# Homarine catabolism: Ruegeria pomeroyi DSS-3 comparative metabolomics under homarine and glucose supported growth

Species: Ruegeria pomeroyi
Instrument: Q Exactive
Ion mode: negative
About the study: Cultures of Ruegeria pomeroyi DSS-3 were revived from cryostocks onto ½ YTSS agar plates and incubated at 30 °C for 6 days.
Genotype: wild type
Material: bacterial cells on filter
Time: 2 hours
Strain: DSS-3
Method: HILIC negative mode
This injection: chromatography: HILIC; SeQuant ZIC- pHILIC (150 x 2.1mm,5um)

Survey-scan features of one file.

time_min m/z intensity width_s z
24.29 96.044 1.3e5 65 -
24.29 144.019 1.2e5 70 -
24.29 82.960 7.0e4 18 -
24.29 143.071 6.2e4 6 -
24.29 226.047 5.5e4 9 -
24.31 99.008 1.7e5 47 -
24.31 112.022 1.4e5 31 -
24.31 181.061 9.4e4 46 -
24.31 146.046 8.1e4 15 -
24.31 216.052 7.4e4 12 -
24.31 137.071 6.9e4 39 -
24.31 151.038 6.8e4 15 -
24.31 278.089 6.5e4 23 -
24.31 208.084 5.2e4 7 -
24.32 260.079 9.7e4 41 -
24.32 151.033 9.6e4 31 -
24.32 75.027 7.7e4 16 -
24.32 127.998 7.7e4 39 -
24.32 169.051 6.3e4 13 -
24.34 106.016 1.5e5 5 -
24.34 139.061 9.8e4 40 -
24.34 101.982 9.2e4 15 -
24.35 139.033 8.0e4 9 -
24.37 131.045 1.3e5 24 -
24.37 108.008 1.1e5 28 -
24.37 262.095 9.7e4 48 -
24.37 211.083 8.4e4 17 -
24.37 122.071 6.8e4 18 -
24.37 148.062 5.1e4 8 -
24.39 66.017 1.2e5 64 -
24.39 158.056 7.4e4 11 -
24.39 306.085 6.4e4 7 -
24.39 188.954 6.2e4 7 -
24.39 123.961 5.8e4 9 -
24.40 124.027 1.0e5 26 -
24.40 136.039 8.1e4 37 -
24.42 117.018 2.5e5 56 -
24.43 180.041 3.6e5 72 -
24.43 61.016 1.7e5 9 -
24.43 106.016 1.3e5 6 -
24.43 157.011 9.2e4 18 -
24.45 164.057 1.1e5 37 -
24.45 163.025 1.0e5 39 -
24.45 184.062 9.9e4 28 -
24.45 111.038 7.9e4 18 -
24.46 64.005 9.9e4 55 -
24.46 84.044 9.5e4 39 -
24.46 234.099 8.6e4 13 -
24.46 256.084 6.2e4 6 -
24.46 169.051 6.1e4 9 -
24.48 142.050 1.1e5 46 -
24.48 103.039 8.8e4 30 -
24.48 114.055 8.0e4 18 -
24.48 152.082 6.4e4 5 -
24.48 194.068 5.6e4 6 -
24.49 195.052 1.8e5 52 -
24.49 101.006 7.3e4 14 -
24.49 222.063 6.6e4 5 -
24.51 70.029 9.5e4 5 -
24.51 226.047 6.3e4 20 -
24.51 140.965 5.7e4 13 -
24.52 251.078 9.8e4 46 -
24.52 211.047 5.0e4 7 -
24.54 115.050 2.8e5 61 -
24.54 117.029 1.4e5 9 -
24.54 186.051 1.2e5 59 -
24.54 174.041 1.0e5 81 -
24.54 198.078 8.0e4 18 -
24.55 183.040 1.6e5 61 -
24.55 121.028 1.3e5 18 -
24.55 155.056 7.8e4 9 -
24.55 195.088 6.7e4 18 -
24.55 135.043 5.8e4 6 -
24.57 127.039 6.4e4 17 -
24.57 111.027 6.4e4 10 -
24.57 262.907 6.1e4 7 -
24.58 130.050 8.2e4 23 -
24.58 68.024 7.2e4 8 -
24.58 179.065 5.5e4 11 -
24.60 118.004 9.2e4 29 -
24.60 204.052 9.2e4 36 -
24.60 145.040 8.9e4 25 -
24.60 224.067 7.5e4 34 -
24.60 146.054 7.3e4 17 -
24.60 146.045 7.0e4 17 -
24.60 290.089 6.9e4 8 -
24.60 210.078 6.3e4 11 -
24.60 121.059 5.8e4 14 -
24.62 89.023 1.7e5 39 -
24.62 61.016 1.4e5 19 -
24.62 93.019 1.0e5 31 -
24.62 228.070 7.1e4 8 -
24.62 116.927 6.9e4 8 -
24.62 222.051 6.8e4 9 -
24.62 258.100 5.9e4 7 -
24.63 222.915 9.9e4 48 -
24.63 98.043 9.6e4 42 -
24.63 287.090 8.1e4 8 -
24.63 121.028 7.8e4 4 -
24.63 166.054 7.4e4 26 -
24.63 78.958 6.7e4 14 -
24.65 156.041 3.4e5 73 -
24.65 172.036 7.8e4 7 -
24.65 143.009 7.3e4 7 -
24.65 156.907 7.0e4 15 -
24.65 160.025 5.9e4 7 -
24.66 138.019 2.0e5 78 -
24.66 151.070 7.3e4 15 -
24.66 82.960 5.9e4 5 -
24.68 108.008 1.0e5 25 -
24.69 193.036 1.0e5 28 -
24.69 119.043 6.6e4 7 -
24.71 96.032 1.8e5 77 -
24.71 140.034 1.6e5 64 -
24.71 121.014 8.6e4 8 -
24.71 194.068 7.4e4 7 -
24.71 155.064 4.8e4 7 -
24.72 124.003 1.5e5 15 -
24.72 167.065 9.4e4 55 -
24.72 214.081 9.4e4 41 -
24.72 111.008 7.3e4 7 -
24.72 68.024 7.3e4 12 -
24.74 177.041 3.2e5 93 -
24.74 142.025 1.8e5 60 -
24.74 106.016 1.7e5 18 -
24.74 230.068 1.5e5 33 -
24.74 148.014 1.4e5 49 -
24.74 294.084 9.1e4 21 -
24.74 136.998 7.2e4 7 -
24.74 143.070 6.6e4 12 -
24.74 141.049 6.4e4 6 -
24.74 162.049 5.1e4 7 -
24.75 166.025 2.1e5 69 -
24.75 121.028 1.4e5 17 -
24.75 123.008 8.9e4 16 -
24.75 115.998 8.0e4 31 -
24.75 231.088 5.0e4 6 -
24.77 162.078 1.0e5 27 -
24.77 115.003 8.6e4 29 -
24.77 205.036 8.5e4 18 -
24.77 195.040 8.3e4 10 -
24.77 74.019 7.3e4 8 -
24.77 231.052 5.8e4 10 -
24.78 96.019 2.6e5 67 -
24.78 114.030 1.5e5 60 -
24.78 165.049 1.2e5 63 -
24.78 139.061 1.1e5 16 -
24.78 119.060 1.1e5 44 -
24.80 84.027 3.7e5 70 -
24.80 79.029 2.7e5 78 -
24.80 90.018 1.9e5 37 -
24.80 198.051 1.8e5 41 -
24.80 184.036 1.3e5 57 -
24.80 192.052 1.0e5 11 -
24.80 229.084 7.8e4 9 -
24.80 276.074 6.0e4 6 -
24.81 197.056 1.1e5 17 -
24.81 249.063 1.0e5 13 -
24.81 220.072 9.5e4 14 -
24.81 140.054 8.8e4 28 -
24.81 128.054 6.6e4 11 -
24.83 206.057 1.5e5 32 -
24.83 216.052 8.3e4 25 -
24.83 211.083 8.2e4 19 -
24.83 262.094 6.0e4 8 -
24.85 154.025 2.7e5 76 -
24.85 96.055 2.5e5 19 -
24.85 138.038 1.3e5 60 -
24.85 139.025 8.2e4 7 -
24.85 253.058 8.1e4 5 -
24.85 139.033 7.5e4 23 -
24.86 128.045 2.0e5 66 -
24.86 131.045 1.6e5 9 -
24.86 61.036 1.4e5 17 -
24.86 145.024 1.2e5 19 -
24.86 61.003 1.0e5 6 -
24.86 176.082 9.4e4 16 -
24.86 116.927 9.2e4 7 -
24.86 162.959 8.1e4 19 -
24.86 194.068 7.9e4 8 -
24.86 75.027 6.5e4 8 -
24.88 100.039 4.0e5 93 -
24.88 124.014 3.5e5 60 -
24.88 88.039 1.6e5 23 -
24.88 161.035 9.3e4 19 -
24.88 180.957 5.8e4 9 -
24.89 208.084 6.7e4 5 -
24.91 147.019 1.4e5 35 -
24.91 245.068 5.9e4 7 -
24.91 122.071 5.8e4 6 -
24.92 227.078 8.0e4 9 -
24.92 328.925 6.7e4 6 -
24.94 170.056 3.2e5 61 -
24.94 165.041 2.9e5 72 -
24.94 207.052 2.2e5 60 -
24.94 171.040 2.0e5 54 -
24.94 89.023 1.8e5 11 -
24.94 279.074 9.3e4 6 -
24.94 155.057 8.7e4 8 -
24.94 134.043 7.7e4 6 -
24.94 229.073 7.4e4 6 -
24.94 161.082 6.8e4 6 -
24.94 68.997 6.8e4 10 -
24.94 258.100 5.6e4 6 -
24.95 135.030 4.1e5 84 -
24.95 167.045 3.8e5 68 -
24.95 162.030 3.5e5 73 -
24.95 136.014 3.1e5 67 -
24.95 167.057 2.5e5 72 -
24.95 80.013 1.8e5 10 -
